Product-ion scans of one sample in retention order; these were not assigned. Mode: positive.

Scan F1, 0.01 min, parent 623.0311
**ABUNDANT (over 40%)** 623.0322 540.0069
**LESS ABUNDANT (10 to 40%)** 477.9884 558.0148 475.9935 455.9870 393.9722 413.9785 541.0099
**LOW ABUNDANCE (up to 10%)** 415.9738 351.9628 331.9538 559.0197 329.9599 289.9428 478.9859 395.9658 373.9617 125.9911 291.9388 186.9628

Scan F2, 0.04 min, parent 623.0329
**ABUNDANT (over 40%)** 623.0329 540.0067
**LESS ABUNDANT (10 to 40%)** 477.9891 558.0172 475.9934 393.9704 455.9875 413.9782
**LOW ABUNDANCE (up to 10%)** 415.9743 331.9545 541.0031 289.9450 353.9570 351.9603 478.9894 329.9625 287.9481 395.9700 457.9835 290.9260

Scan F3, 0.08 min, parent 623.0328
**ABUNDANT (over 40%)** 623.0312 540.0067
**LESS ABUNDANT (10 to 40%)** 558.0184 477.9912 475.9917 393.9742 455.9896 415.9759
**LOW ABUNDANCE (up to 10%)** 351.9611 413.9753 353.9571 541.0084 331.9541 311.9487 289.9429 411.9822 291.9366

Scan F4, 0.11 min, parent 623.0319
**ABUNDANT (over 40%)** 623.0337 540.0060
**LESS ABUNDANT (10 to 40%)** 477.9895 558.0162 393.9734 475.9940 455.9863 331.9557 413.9794 415.9765
**LOW ABUNDANCE (up to 10%)** 541.0142 351.9608 289.9449 395.9666 457.9825 269.9370 353.9564 373.9657 267.9439

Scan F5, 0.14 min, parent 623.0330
**ABUNDANT (over 40%)** 623.0325 540.0066
**LESS ABUNDANT (10 to 40%)** 477.9908 558.0164 475.9941 393.9713 455.9897 413.9775 541.0107 415.9741 331.9558
**LOW ABUNDANCE (up to 10%)** 351.9582 289.9449 457.9846 269.9377 395.9680 290.9300 353.9564 291.9388 478.9830

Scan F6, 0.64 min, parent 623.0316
**ABUNDANT (over 40%)** 623.0321 540.0066
**LESS ABUNDANT (10 to 40%)** 558.0161 477.9908 455.9890 475.9936 393.9710 413.9745
**LOW ABUNDANCE (up to 10%)** 415.9719 351.9612 541.0043 331.9510 457.9835 289.9429 395.9655 291.9380 559.0152 309.9508 373.9683 290.9265 329.9563

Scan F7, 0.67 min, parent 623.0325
**ABUNDANT (over 40%)** 623.0325 540.0065
**LESS ABUNDANT (10 to 40%)** 477.9904 558.0143 393.9716 475.9965 455.9881 415.9726
**LOW ABUNDANCE (up to 10%)** 331.9527 541.0076 413.9778 351.9579 373.9614 353.9555 125.9922 559.0203 289.9418 395.9665 329.9580 457.9865 269.9363

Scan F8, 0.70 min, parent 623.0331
**ABUNDANT (over 40%)** 623.0327 540.0062
**LESS ABUNDANT (10 to 40%)** 477.9910 558.0161 393.9725 475.9940 455.9894 413.9791 541.0063
**LOW ABUNDANCE (up to 10%)** 331.9540 415.9770 351.9593 353.9554 289.9402 291.9404 354.9456 559.0223 395.9689 329.9558 457.9794 309.9486 333.9534

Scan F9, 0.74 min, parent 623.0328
**ABUNDANT (over 40%)** 623.0334 540.0056
**LESS ABUNDANT (10 to 40%)** 477.9910 558.0173 475.9947 393.9699 455.9910 415.9706 413.9789
**LOW ABUNDANCE (up to 10%)** 541.0043 351.9629 331.9507 457.9804 287.9467 289.9437 353.9535 290.9260 248.9819 373.9725

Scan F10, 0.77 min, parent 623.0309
**ABUNDANT (over 40%)** 623.0329 540.0068
**LESS ABUNDANT (10 to 40%)** 477.9866 558.0201 475.9911 393.9720 541.0065 413.9762 455.9857
**LOW ABUNDANCE (up to 10%)** 331.9538 351.9636 478.9876 415.9698 373.9685 289.9427 287.9486 494.0029 602.0214 329.9569 559.0156 416.9612 349.9666

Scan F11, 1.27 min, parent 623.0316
**ABUNDANT (over 40%)** 623.0322 540.0056
**LESS ABUNDANT (10 to 40%)** 477.9873 558.0164 475.9944 393.9708 331.9553 415.9725 455.9883 413.9803
**LOW ABUNDANCE (up to 10%)** 541.0114 395.9691 351.9637 269.9398 559.0181 457.9860 309.9561 290.9283 291.9374 353.9565

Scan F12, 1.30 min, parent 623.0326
**ABUNDANT (over 40%)** 623.0311 540.0040
**LESS ABUNDANT (10 to 40%)** 477.9900 558.0157 393.9695 475.9949 455.9864 415.9726
**LOW ABUNDANCE (up to 10%)** 413.9795 541.0134 331.9522 351.9630 395.9621 329.9589 457.9818

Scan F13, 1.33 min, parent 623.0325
**ABUNDANT (over 40%)** 623.0323 540.0070
**LESS ABUNDANT (10 to 40%)** 477.9897 558.0163 393.9696 475.9934 455.9884 413.9803
**LOW ABUNDANCE (up to 10%)** 415.9737 351.9613 541.0097 457.9812 289.9447 331.9538 125.9923 269.9378 353.9532 309.9556 478.9823 559.0226

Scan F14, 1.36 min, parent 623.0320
**ABUNDANT (over 40%)** 623.0331 540.0076
**LESS ABUNDANT (10 to 40%)** 477.9883 558.0158 393.9713 475.9931 455.9889 413.9776
**LOW ABUNDANCE (up to 10%)** 415.9741 331.9560 541.0090 351.9613 353.9578 291.9424 269.9372 559.0134 289.9450 457.9805 333.9511 478.9831 290.9300

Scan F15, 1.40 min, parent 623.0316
**ABUNDANT (over 40%)** 623.0312 540.0056
**LESS ABUNDANT (10 to 40%)** 477.9896 558.0175 475.9917 393.9710 415.9748 455.9853 331.9515 541.0090
**LOW ABUNDANCE (up to 10%)** 413.9781 351.9625 559.0161 289.9453 478.9904 457.9826

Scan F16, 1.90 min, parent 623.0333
**ABUNDANT (over 40%)** 623.0316 540.0072
**LESS ABUNDANT (10 to 40%)** 477.9890 558.0170 475.9913 393.9702 455.9873 413.9788 415.9709
**LOW ABUNDANCE (up to 10%)** 541.0087 331.9543 351.9592 457.9826 289.9448 559.0153 478.9867 274.9349 395.9718 290.9261 371.9726

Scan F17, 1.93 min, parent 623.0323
**ABUNDANT (over 40%)** 623.0312 540.0054
**LESS ABUNDANT (10 to 40%)** 477.9873 558.0161 393.9709 475.9911 455.9872 413.9775 331.9557 415.9735
**LOW ABUNDANCE (up to 10%)** 289.9425 457.9827 541.0079 391.9781 478.9858 559.0161 351.9633 476.9899 333.9473

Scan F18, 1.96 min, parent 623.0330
**ABUNDANT (over 40%)** 623.0325 540.0074
**LESS ABUNDANT (10 to 40%)** 477.9908 558.0155 475.9943 393.9750 455.9854 413.9763
**LOW ABUNDANCE (up to 10%)** 415.9760 331.9541 541.0038 457.9835 395.9686 351.9593 289.9443 371.9683 353.9530 478.9912

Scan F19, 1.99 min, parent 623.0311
**ABUNDANT (over 40%)** 623.0322 540.0060 477.9888
**LESS ABUNDANT (10 to 40%)** 558.0148 475.9907 455.9887 393.9700 331.9556 415.9748 413.9770
**LOW ABUNDANCE (up to 10%)** 541.0100 351.9628 289.9416 287.9471 353.9599 329.9585 290.9259 309.9525 457.9791 269.9373 456.9872 395.9637 559.0206 476.9930

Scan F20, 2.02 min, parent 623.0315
**ABUNDANT (over 40%)** 623.0313 540.0057
**LESS ABUNDANT (10 to 40%)** 558.0170 477.9879 393.9709 413.9777 475.9931 455.9881 541.0114
**LOW ABUNDANCE (up to 10%)** 415.9704 331.9533 289.9453 351.9639 457.9877 559.0108 349.9637 353.9561 478.9840

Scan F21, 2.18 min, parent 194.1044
**ABUNDANT (over 40%)** 181.0730 163.0631 121.0520 162.0786 194.1048
**LESS ABUNDANT (10 to 40%)** 122.0576 124.0515 179.0798 94.0401 164.0627 151.0626 138.0639
**LOW ABUNDANCE (up to 10%)** 150.0554 180.0837 188.9281 137.0826 142.0589 161.0477 135.0792 148.0658 109.1025 135.0453 168.9259 108.9587 117.0686 178.0750

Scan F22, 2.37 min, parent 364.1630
**ABUNDANT (over 40%)** 194.1045
**LESS ABUNDANT (10 to 40%)** 364.1629 195.1074
**LOW ABUNDANCE (up to 10%)** 163.0623 193.0984 181.0731 280.1390 139.0384 206.1077 153.0559 165.0747 151.0566 113.0611 178.0736 233.0824

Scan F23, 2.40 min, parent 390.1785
**ABUNDANT (over 40%)** 180.0889
**LESS ABUNDANT (10 to 40%)** 179.0704 149.0239
**LOW ABUNDANCE (up to 10%)** 149.0446 193.0853 211.0950 181.0868 151.0784 133.0628 123.0609 167.0558 253.1066 124.0509

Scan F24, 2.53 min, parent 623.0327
**ABUNDANT (over 40%)** 623.0316 540.0062
**LESS ABUNDANT (10 to 40%)** 477.9920 558.0171 475.9936 393.9707 415.9735 455.9875 541.0082 413.9796
**LOW ABUNDANCE (up to 10%)** 331.9557 351.9641 289.9438 457.9902 349.9662 352.9390 125.9931 287.9493 333.9518 602.0241

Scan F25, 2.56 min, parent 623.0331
**ABUNDANT (over 40%)** 623.0318 540.0078
**LESS ABUNDANT (10 to 40%)** 477.9908 558.0175 475.9923 455.9901 393.9718 413.9772 541.0085
**LOW ABUNDANCE (up to 10%)** 331.9530 415.9779 289.9420 559.0195 351.9595 457.9864 287.9536 291.9385 478.9844 494.0116 353.9539 476.9951

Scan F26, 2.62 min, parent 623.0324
**ABUNDANT (over 40%)** 623.0321 540.0063
**LESS ABUNDANT (10 to 40%)** 477.9901 558.0173 393.9718 415.9771 455.9876 475.9952 331.9530 413.9774
**LOW ABUNDANCE (up to 10%)** 289.9424 351.9568 541.0101 457.9831 291.9438

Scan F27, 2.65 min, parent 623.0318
**ABUNDANT (over 40%)** 623.0320 540.0071
**LESS ABUNDANT (10 to 40%)** 558.0168 477.9916 475.9945 455.9877 393.9724 541.0063
**LOW ABUNDANCE (up to 10%)** 415.9726 351.9630 413.9798 331.9525 391.9755 395.9709 290.9268 373.9672 291.9429 457.9798 478.9837 333.9550 289.9471

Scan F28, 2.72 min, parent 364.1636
**ABUNDANT (over 40%)** 194.1047 364.1634
**LOW ABUNDANCE (up to 10%)** 280.1362 195.1041 206.1039 163.0619 162.0799 332.1325 139.0399 207.1063 181.0833 125.0601 149.0222 193.0962 209.1197 129.0185 179.0835 97.0645 153.0545 102.0667 203.0612 260.1511 123.0427

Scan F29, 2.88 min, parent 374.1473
**ABUNDANT (over 40%)** 180.0888
**LESS ABUNDANT (10 to 40%)** 195.0655 181.0881 233.1520
**LOW ABUNDANCE (up to 10%)** 196.0701 193.0467 178.0967 149.0510 99.0422 165.0534 177.0917 131.0376

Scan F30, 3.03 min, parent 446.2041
**ABUNDANT (over 40%)** 225.0763 180.0888 207.0658
**LESS ABUNDANT (10 to 40%)** 446.2045 226.0803
**LOW ABUNDANCE (up to 10%)** 267.1242 208.0695 194.1035 181.0907 249.1127 268.1249 227.0815 192.0408 149.0483 250.1185 209.0732

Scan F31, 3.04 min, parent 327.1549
**ABUNDANT (over 40%)** 281.1519
**LESS ABUNDANT (10 to 40%)** 264.1253 282.1542 162.0786
**LOW ABUNDANCE (up to 10%)** 327.1587 265.1289 163.0830 120.0804 254.1403 179.1034 249.1028 178.0968 283.1540 225.1144 103.0553 121.0504 137.0816

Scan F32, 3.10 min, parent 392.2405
**ABUNDANT (over 40%)** 233.1525
**LESS ABUNDANT (10 to 40%)** 149.0230 178.0974 247.1674 219.1025
**LOW ABUNDANCE (up to 10%)** 237.1140 179.1042 234.1519 275.1650 261.1441 248.1727 205.0862 223.0918 169.0850 180.0882 191.1042

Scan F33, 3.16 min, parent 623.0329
**ABUNDANT (over 40%)** 623.0334 540.0076
**LESS ABUNDANT (10 to 40%)** 477.9881 558.0152 475.9943 393.9725 455.9889 415.9718 541.0116 331.9532
**LOW ABUNDANCE (up to 10%)** 413.9759 333.9516 274.9370 291.9390 395.9674 478.9897 287.9474

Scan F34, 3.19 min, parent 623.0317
**ABUNDANT (over 40%)** 540.0073 623.0323
**LESS ABUNDANT (10 to 40%)** 558.0163 477.9884 393.9707 455.9878 475.9931 413.9798 331.9532 541.0082
**LOW ABUNDANCE (up to 10%)** 269.9382 415.9802 351.9602 395.9645 289.9456 457.9837 373.9667 125.9911 353.9616

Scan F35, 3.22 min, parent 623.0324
**ABUNDANT (over 40%)** 623.0323 540.0065
**LESS ABUNDANT (10 to 40%)** 477.9909 558.0139 393.9671 455.9873 475.9939 413.9791 415.9767
**LOW ABUNDANCE (up to 10%)** 541.0115 331.9537 351.9635 287.9474 289.9447 411.9788 290.9296 333.9503

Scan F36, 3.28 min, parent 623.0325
**ABUNDANT (over 40%)** 623.0329 540.0048
**LESS ABUNDANT (10 to 40%)** 477.9878 558.0197 475.9920 393.9685 455.9939 413.9746
**LOW ABUNDANCE (up to 10%)** 541.0125 415.9700 457.9827 289.9438 331.9544 269.9382 395.9708 373.9669 168.0042 478.9829 287.9445 353.9560

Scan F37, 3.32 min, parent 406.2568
**ABUNDANT (over 40%)** 247.1672
**LESS ABUNDANT (10 to 40%)** 275.1618 248.1680 191.1031
**LOW ABUNDANCE (up to 10%)** 406.2594 205.1180 237.1104 162.0802 179.1079 123.0839 101.0606 131.0713 192.1043 206.1218 223.1271 123.0436 181.0872

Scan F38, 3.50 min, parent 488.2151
**ABUNDANT (over 40%)** 207.0656 180.0886
**LESS ABUNDANT (10 to 40%)** 267.0886 208.0686 249.1108 488.2153 181.0878
**LOW ABUNDANCE (up to 10%)** 209.0732 268.0933 194.1041 309.1376 123.0400 137.0579 237.1101 221.1174 123.0805 207.1007 279.1164 93.0691 131.0736 109.0643 323.1422 253.1453 197.1157 153.0920 192.0427 329.1552 139.0820 271.1176 138.0646 198.0800

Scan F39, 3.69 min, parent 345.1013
**ABUNDANT (over 40%)** 219.1030 237.1142
**LESS ABUNDANT (10 to 40%)** 220.1062 163.0754
**LOW ABUNDANCE (up to 10%)** 238.1178 149.0615 191.1068 167.0725 165.0560 204.0789 177.0541 159.0793 205.0847 109.0659 131.0886 91.0531 179.0723 221.1080 223.0967 187.0719 190.0655 192.1071 188.0820 81.0734 111.0445 168.0744 144.0617 150.0623 195.0642 97.0665 201.0868 133.1008 145.0664 105.0345 193.0854 105.0702

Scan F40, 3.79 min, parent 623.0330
**ABUNDANT (over 40%)** 540.0056 623.0327
**LESS ABUNDANT (10 to 40%)** 477.9923 558.0157 413.9788 475.9961 393.9737 455.9876 415.9718 541.0072
**LOW ABUNDANCE (up to 10%)** 351.9601 457.9858 331.9539 602.0222 373.9679 287.9515 181.0845 255.1199 290.9247 209.0785 289.9445 559.0228

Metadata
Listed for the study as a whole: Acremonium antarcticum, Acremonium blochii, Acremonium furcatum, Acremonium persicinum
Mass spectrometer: impact HD
Preparation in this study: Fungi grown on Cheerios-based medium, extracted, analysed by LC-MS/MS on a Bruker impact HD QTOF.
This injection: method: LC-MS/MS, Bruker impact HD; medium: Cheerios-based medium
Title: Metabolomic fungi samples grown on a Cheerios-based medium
